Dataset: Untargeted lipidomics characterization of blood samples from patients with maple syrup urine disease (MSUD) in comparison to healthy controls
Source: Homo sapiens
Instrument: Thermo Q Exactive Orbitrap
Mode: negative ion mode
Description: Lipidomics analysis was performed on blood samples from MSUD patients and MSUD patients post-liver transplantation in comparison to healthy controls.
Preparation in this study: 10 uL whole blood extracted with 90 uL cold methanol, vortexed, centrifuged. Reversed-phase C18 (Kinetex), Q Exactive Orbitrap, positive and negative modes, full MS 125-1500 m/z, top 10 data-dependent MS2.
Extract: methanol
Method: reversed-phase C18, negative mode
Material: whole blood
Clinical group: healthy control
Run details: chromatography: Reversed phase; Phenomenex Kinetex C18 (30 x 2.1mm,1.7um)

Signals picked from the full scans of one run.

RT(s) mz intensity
74 439.2338 1.0e4
74 223.1701 6.0e3
74 346.1776 1.1e4
74 333.2075 9.6e3
74 211.1700 8.7e3
74 177.9674 7.1e3
74 166.0500 6.6e3
74 197.1540 1.7e4
74 443.2657 1.4e4
74 208.9498 1.1e4
74 281.2127 9.7e3
74 182.9206 8.5e3
74 536.2628 7.4e3
74 477.2458 6.7e3
74 201.0153 6.7e3
74 159.9779 5.6e3
75 241.0564 9.7e3
75 261.1350 6.6e3
75 325.2387 5.7e3
75 219.0508 6.5e3
75 634.3369 6.3e3
75 398.9822 5.2e3
76 594.3420 1.0e5
76 583.2568 8.1e4
76 315.2542 3.1e4
76 202.0287 2.5e4
76 540.2946 1.5e4
76 316.8904 7.6e3
76 253.1446 7.3e3
76 255.0879 6.6e3
76 401.3024 8.7e4
76 325.1198 1.5e4
76 447.1345 1.0e4
76 277.1445 8.2e3
76 350.2105 4.7e4
76 592.3263 3.1e4
76 476.2422 1.9e4
76 174.0011 6.5e3
76 231.1431 5.1e3
77 313.1563 1.4e4
77 283.1376 1.3e4
77 336.2267 1.0e4
77 585.2628 7.4e3
77 165.0911 5.6e3
77 492.2737 1.5e5
77 491.2615 1.4e4
77 240.9684 7.2e3
77 446.1957 7.2e3
77 315.1967 6.9e3
78 194.9052 6.0e4
78 522.2379 9.9e3
78 574.2784 9.7e3
78 401.2547 7.3e3
78 179.0705 7.0e3
78 152.0343 6.3e3
78 429.1920 1.1e4
79 283.2574 1.5e4
79 427.2705 1.1e4
79 255.2469 1.0e4
79 451.2473 9.4e3
79 490.2172 6.6e3
79 243.1964 2.8e4
79 432.1930 9.7e3
79 329.2338 5.9e3
79 201.0174 5.7e3
79 141.0202 5.3e3
79 299.2230 4.8e3
80 507.2239 2.7e4
80 608.3014 2.0e4
80 281.2412 1.3e4
80 514.2575 1.2e4
80 341.1513 1.1e4
80 467.2649 9.5e3
80 393.2285 8.1e3
80 145.0607 5.2e3
80 560.2997 3.8e4
80 283.1664 7.5e3
80 341.2701 5.5e3
81 180.0658 8.9e3
81 240.9683 7.1e3
81 517.2768 4.2e4
81 425.2549 3.6e4
81 489.2135 2.2e4
81 564.2945 9.6e3
81 504.2735 7.7e3
81 289.1295 6.2e3
82 339.2542 1.0e5
82 157.0346 1.5e4
82 320.2316 9.6e3
82 343.0373 8.4e3
82 363.2179 8.4e3
82 348.9987 6.8e3
82 255.1603 6.6e3
82 271.2281 1.2e5
82 197.0813 7.3e3
83 490.2580 5.1e4
83 283.1917 7.2e3
83 186.1128 5.7e3
83 207.1022 5.2e3
83 498.2841 2.8e4
83 301.1295 8.2e3
83 556.2683 7.7e3
83 361.0107 7.4e3
83 136.0755 7.2e3
83 449.1741 7.2e3
83 239.9127 6.8e3
83 398.9820 6.4e3
83 224.1402 5.8e3
83 181.0086 5.8e3
83 171.0140 5.5e3
83 534.9846 3.3e4
83 297.1248 2.4e4
83 442.9936 1.3e4
83 392.9771 1.0e4
83 460.2085 8.3e3
84 506.9895 2.4e4
84 520.3045 1.8e4
84 409.2234 1.6e4
84 491.3380 7.4e3
84 221.1292 6.4e3
84 201.0209 1.2e4
84 165.0547 8.7e3
84 359.2918 8.7e3
85 246.9812 9.8e3
85 225.1146 5.9e3
85 287.9944 5.0e3
85 618.3417 2.2e4
85 396.2159 1.0e4
85 570.3419 9.5e3
85 160.9728 6.8e3
85 221.1544 6.1e3
85 307.1587 8.8e4
85 239.1650 2.2e4
85 255.2468 1.0e4
85 588.3328 8.0e3
85 229.1807 6.4e3
86 294.2156 5.7e4
86 146.9648 4.1e4
86 540.2734 3.1e4
86 431.3172 1.9e4
86 166.0500 7.4e3
86 245.1395 6.9e3
87 500.2166 1.4e4
87 255.2218 1.0e4
87 343.1764 6.0e3
87 297.2799 5.6e3
87 516.2734 1.5e5
87 429.3011 8.8e4
87 476.2786 5.2e4
87 499.2096 1.9e4
87 152.0342 7.6e3
87 293.1761 6.3e3
88 363.2545 5.6e4
88 202.0287 2.5e4
88 307.2282 1.7e4
88 350.1257 1.6e4
88 347.1513 1.4e4
88 317.9769 1.4e4
88 543.2927 1.4e4
88 489.3222 1.0e4
88 130.0577 8.6e3
88 137.0231 8.0e3
88 562.3151 7.5e3
88 287.1139 7.1e3
88 376.2261 1.5e5
88 421.1556 1.1e5
88 448.1745 1.0e5
88 431.1841 8.8e4
88 355.1682 3.9e4
88 385.1788 3.9e4
88 238.9687 2.4e4
88 485.1042 1.7e4
88 504.2735 1.2e4
88 513.2245 9.7e3
88 250.1198 7.4e3
88 224.0854 6.8e3
88 233.1031 6.1e3
89 525.6653 3.1e4
89 160.8917 7.5e3
89 317.2123 1.8e5
89 596.3575 6.8e4
89 301.2172 2.6e4
89 469.2807 2.1e4
89 255.2466 1.1e4
89 207.1022 9.6e3
89 341.1092 8.4e3
89 299.2229 6.6e3
89 156.8937 6.5e3
90 432.1929 8.4e4
90 570.3420 1.4e4
90 675.3472 9.8e3
90 329.2337 7.2e3
90 209.0928 6.8e3
90 438.2945 6.2e3
91 576.3327 6.9e4
91 513.6654 4.1e4
91 379.1564 1.5e4
91 482.7562 1.3e4
91 255.1239 9.6e3
91 365.0319 9.2e3
91 127.0499 7.5e3
91 593.1227 7.3e3
91 177.9674 6.7e3
91 179.7478 6.5e3
91 337.1331 1.8e4
91 468.2733 1.3e4
91 307.2646 1.3e4
91 360.1931 9.8e3
91 351.2177 7.3e3
91 413.1972 1.8e5
91 459.2029 5.4e4
91 343.2281 3.2e4
91 278.2208 7.9e3
92 544.3064 9.4e4
92 594.3419 2.9e4
92 223.1700 2.0e4
92 191.9831 1.9e4
92 375.2910 1.9e4
92 147.0287 1.3e4
92 566.3105 1.2e4
92 255.2218 1.2e4
92 620.3570 1.1e4
92 195.1020 8.4e3
92 162.9301 6.6e3
92 201.0168 6.3e3
92 321.1742 6.1e3
92 283.2574 1.6e4
92 225.1492 1.5e4
92 481.3535 1.1e4
92 474.2624 1.0e4
92 483.3329 9.4e3
92 182.9205 9.3e3
92 250.1448 8.6e3
92 271.1917 8.2e3
92 283.1916 7.9e3
92 255.1603 5.4e3
93 598.3737 2.0e4
93 267.1087 1.1e4
93 488.8951 1.1e4
93 282.2443 9.4e3
93 451.1712 7.3e3
93 201.1490 7.0e3
93 245.1394 7.0e3
93 313.1560 2.4e4
94 659.1431 2.8e4
94 211.1699 2.3e4
94 297.2299 1.1e4
94 479.3380 7.0e3
94 492.2735 1.0e5
94 507.3204 6.0e4
94 540.2943 3.4e4
94 364.2264 3.0e4
94 699.8461 1.6e4
94 297.2259 1.4e4
94 255.2467 1.1e4
94 186.1573 1.1e4
94 752.3330 9.2e3
94 205.1229 8.7e3
94 237.9744 8.6e3
94 318.9049 8.5e3
94 220.9957 7.4e3
95 331.2647 1.6e4
95 513.1222 1.0e4
95 305.0691 8.0e3
95 175.0604 7.5e3
95 172.0970 7.4e3
95 416.3102 1.3e4
95 751.3257 8.1e3
96 277.1844 6.0e4
96 257.2122 2.6e4
96 742.8260 2.4e4
96 570.3421 1.6e4
96 1447.7295 1.4e4
96 247.1704 9.9e3
96 811.5324 8.3e3
96 287.2229 8.0e3
96 955.4726 2.1e4
96 875.3892 1.7e4
96 741.8195 1.6e4
96 700.3477 1.6e4
96 275.1688 1.2e4
97 351.2214 6.4e4
97 582.3782 4.3e4
97 588.3324 1.8e4
97 371.2442 9.2e3
97 526.6733 2.6e4
97 281.1735 2.4e4
97 445.2960 2.2e4
97 1240.3355 1.3e4
97 281.2126 1.3e4
97 325.2386 1.1e4
97 755.8348 1.0e4
97 324.1721 9.0e3
97 169.0609 7.9e3
98 623.1647 1.3e5
98 627.1605 5.0e4
98 1238.3311 1.6e4
98 278.1877 1.2e4
98 602.3481 1.2e4
98 750.8244 9.9e3
98 287.1503 9.5e3
98 427.2702 8.5e3
98 480.3103 7.0e4
98 542.2892 3.9e4
98 957.4866 1.8e4
98 538.2788 1.8e4
98 570.3220 1.5e4
98 624.7647 1.3e4
98 256.1999 1.1e4
98 520.3045 1.0e4
99 516.2733 2.0e5
99 544.3048 1.1e5
99 925.4626 2.1e4
99 525.3253 1.2e4
99 355.2493 1.1e4
99 580.3618 1.1e4
99 285.2437 1.1e4
99 139.0752 8.5e3
99 287.1139 7.4e3
99 514.2572 3.0e4
99 215.1648 1.2e4
99 182.1177 7.1e3
100 501.6656 3.7e4
100 236.9919 2.1e4
100 379.1227 1.0e4
100 161.9126 9.4e3
100 488.8951 9.3e3
100 253.1446 8.3e3
100 317.2122 8.4e4
100 313.0787 7.6e4
100 529.7299 4.3e4
100 479.2833 3.6e4
100 428.8737 2.3e4
100 913.4239 2.3e4
100 430.8709 1.9e4
100 377.2312 1.7e4
100 500.2172 1.7e4
100 343.2126 1.1e4
100 1093.5757 1.0e4
100 1060.4671 8.0e3
100 182.5094 7.3e3
101 492.2198 2.4e5
101 485.2118 9.2e4
101 985.4468 4.2e4
101 520.2328 3.7e4
101 323.1688 3.6e4
101 314.0781 1.6e4
101 971.4308 1.5e4
101 315.0754 1.4e4
101 397.1688 1.3e4
101 319.1951 1.1e4
101 379.2468 6.0e4
101 345.2437 5.4e4
101 159.9381 4.1e4
101 568.2684 3.3e4
101 179.6202 2.6e4
101 367.2132 2.3e4
101 507.2235 2.0e4
101 519.2244 1.9e4
101 541.2381 1.7e4
101 281.2409 1.3e4
101 283.1189 1.3e4
101 255.2466 1.2e4
101 328.2366 1.2e4
101 426.8768 1.2e4
101 528.2294 1.2e4
101 318.9049 1.0e4
101 240.0590 9.2e3
102 470.2065 7.1e4
102 365.2697 6.6e4
102 526.2326 5.0e4
102 498.2196 5.0e4
102 542.2458 2.9e4
102 535.2372 2.8e4
102 232.9752 2.2e4
102 174.9331 2.1e4
102 513.2250 1.9e4
102 171.9460 1.2e4
102 239.9126 1.1e4
102 548.2452 1.0e4
102 219.0507 9.1e3
102 301.1658 7.7e3
102 544.2684 2.5e5
102 477.2142 1.2e5
102 506.2349 9.2e4
102 291.2001 6.8e4
102 393.1720 6.0e4
102 321.2435 5.7e4
102 476.2784 4.5e4
102 486.2186 3.5e4
102 162.0617 3.3e4
102 375.2911 3.2e4
102 520.2676 3.1e4
102 955.4359 2.9e4
102 396.1461 2.4e4
102 491.2119 2.3e4
102 734.3690 2.0e4
102 883.4151 1.9e4
102 435.3116 1.6e4
102 751.8313 1.5e4
